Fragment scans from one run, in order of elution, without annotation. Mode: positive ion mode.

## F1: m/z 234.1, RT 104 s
(119.1 3%)
(119.9 6%)
(133.0 4%)
(145.9 16%)
(147.9 19%)
(159.9 15%)
(174.9 17%)
(175.9 10%)
(188.1 10%)
(191.1 3%)
(202.1 3%)
(204.0 5%)
(205.1 7%)
(206.0 27%)
(216.0 30%)
(216.9 100%)
(225.5 4%)

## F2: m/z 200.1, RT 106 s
(97.0 12%)
(103.8 6%)
(115.9 5%)
(130.0 42%)
(131.9 5%)
(140.0 6%)
(141.9 7%)
(143.9 8%)
(153.1 7%)
(155.1 16%)
(158.0 5%)
(159.0 13%)
(167.9 58%)
(171.0 12%)
(172.0 53%)
(181.3 5%)
(182.0 100%)
(183.0 37%)

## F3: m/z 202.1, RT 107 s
(100.0 4%)
(102.0 12%)
(124.0 16%)
(132.0 12%)
(142.1 3%)
(145.9 100%)
(159.0 3%)
(166.1 5%)
(167.2 4%)
(170.0 13%)
(174.1 12%)
(184.0 41%)
(184.8 32%)
(187.1 4%)
(193.6 4%)

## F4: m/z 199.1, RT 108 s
(58.0 10%)
(71.9 100%)
(99.1 5%)
(99.9 5%)
(128.0 19%)
(129.1 15%)
(135.0 15%)
(139.0 7%)
(140.0 97%)
(141.1 78%)
(152.0 17%)
(153.0 16%)
(156.1 8%)
(162.0 7%)
(167.0 24%)
(171.0 10%)
(181.0 48%)
(182.0 40%)

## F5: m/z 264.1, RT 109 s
(115.0 9%)
(174.9 31%)
(191.0 6%)
(204.0 15%)
(204.9 17%)
(217.9 14%)
(219.1 6%)
(220.1 5%)
(221.0 3%)
(222.1 10%)
(229.0 4%)
(232.0 5%)
(234.1 4%)
(235.8 4%)
(246.0 100%)
(247.1 17%)

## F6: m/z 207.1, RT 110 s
(71.9 52%)
(88.9 27%)
(129.1 6%)
(132.8 39%)
(135.9 30%)
(136.9 24%)
(145.0 11%)
(150.9 70%)
(153.5 6%)
(161.1 8%)
(162.0 9%)
(164.0 8%)
(164.9 38%)
(175.1 20%)
(179.1 9%)
(188.9 89%)
(189.9 100%)
(198.8 7%)

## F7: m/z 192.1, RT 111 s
(58.0 12%)
(105.0 5%)
(118.9 4%)
(132.9 100%)
(159.8 15%)
(173.9 23%)
(175.0 12%)

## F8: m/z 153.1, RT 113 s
(70.1 12%)
(83.9 100%)
(86.8 5%)
(106.8 5%)
(110.9 3%)
(117.0 6%)
(125.1 10%)
(135.0 58%)
(136.1 29%)

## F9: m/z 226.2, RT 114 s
(138.9 18%)
(141.9 4%)
(156.0 100%)
(169.9 34%)
(184.0 25%)
(208.0 45%)
(209.0 21%)

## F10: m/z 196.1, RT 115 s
(58.0 4%)
(70.9 6%)
(113.9 10%)
(123.9 4%)
(125.9 3%)
(128.0 15%)
(140.0 100%)
(142.0 6%)
(154.9 5%)
(161.6 12%)
(165.9 14%)
(169.9 10%)
(180.0 16%)
(181.0 22%)

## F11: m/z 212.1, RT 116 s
(85.0 4%)
(86.0 3%)
(113.8 5%)
(126.9 64%)
(128.0 4%)
(137.9 4%)
(140.1 5%)
(142.0 7%)
(156.0 5%)
(163.1 7%)
(166.0 7%)
(169.0 7%)
(169.9 100%)
(180.0 19%)
(184.0 40%)
(194.0 71%)
(194.9 35%)

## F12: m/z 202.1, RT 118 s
(74.0 4%)
(102.0 7%)
(124.0 12%)
(131.9 7%)
(144.8 4%)
(145.9 100%)
(157.0 7%)
(166.0 6%)
(170.0 7%)
(174.0 6%)
(184.0 37%)
(184.9 27%)

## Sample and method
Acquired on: LTQ Orbitrap XL
Preparation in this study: LC-HRMS/MS on LTQ Orbitrap XL, positive electrospray ionization mode.
Study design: Non-target screening of polar organic contaminants in Swiss wastewater effluent using high resolution MS/MS.
Material: wastewater effluent
Method: positive mode, LTQ Orbitrap XL
Data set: Characterising Swiss Wastewater with HR-MS/MS 2014
Repository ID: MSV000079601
